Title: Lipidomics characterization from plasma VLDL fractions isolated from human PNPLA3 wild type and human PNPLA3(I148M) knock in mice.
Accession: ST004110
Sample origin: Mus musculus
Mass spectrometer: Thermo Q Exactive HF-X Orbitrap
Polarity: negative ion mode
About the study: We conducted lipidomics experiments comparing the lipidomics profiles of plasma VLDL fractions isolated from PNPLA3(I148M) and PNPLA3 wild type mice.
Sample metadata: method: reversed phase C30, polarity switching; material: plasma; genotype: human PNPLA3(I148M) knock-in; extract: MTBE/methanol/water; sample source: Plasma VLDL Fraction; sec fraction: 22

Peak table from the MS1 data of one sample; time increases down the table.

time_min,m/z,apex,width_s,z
0.10,446.9068,5.2e4,9,-
0.18,224.9964,9.4e4,10,-
0.19,303.9139,7.6e4,7,-
0.19,247.7946,5.1e4,22,-
0.24,248.9447,2.0e5,19,-
0.24,458.8951,5.2e4,45,-
0.31,248.9496,1.4e5,47,-
0.34,258.9166,5.7e4,7,-
0.36,248.7305,8.1e4,26,-
0.36,265.0717,5.1e4,19,-
0.40,224.9954,8.6e4,16,-
0.40,281.0839,6.8e4,24,-
0.42,262.9897,5.5e4,17,-
0.47,248.9406,1.7e5,39,-
0.48,249.0505,2.1e5,9,-
0.48,249.2142,5.9e4,7,-
0.54,339.9046,1.4e5,36,-
0.54,249.1167,5.3e4,12,-
0.56,227.0282,6.3e4,40,-
0.56,446.9068,5.4e4,11,-
0.57,223.7981,1.3e5,36,-
0.57,622.8620,6.8e4,32,-
0.57,297.9855,6.8e4,48,-
0.60,371.8766,7.4e4,40,-
0.63,347.8759,8.7e4,23,-
0.63,224.8953,7.3e4,38,-
0.63,210.8976,5.3e4,5,-
0.65,265.0717,5.0e4,21,-
0.66,249.0064,1.7e5,31,-
0.66,221.8006,9.8e4,42,-
0.66,392.8200,7.8e4,34,-
0.66,226.8009,5.8e4,36,-
0.66,239.9030,5.1e4,19,-
0.68,481.9239,5.4e4,37,-
0.71,248.9447,1.4e5,18,-
0.71,390.8221,6.3e4,49,-
0.71,618.8679,6.1e4,41,-
0.71,249.1196,5.2e4,14,-
0.73,224.9907,1.0e5,17,-
0.73,229.0375,6.3e4,22,-
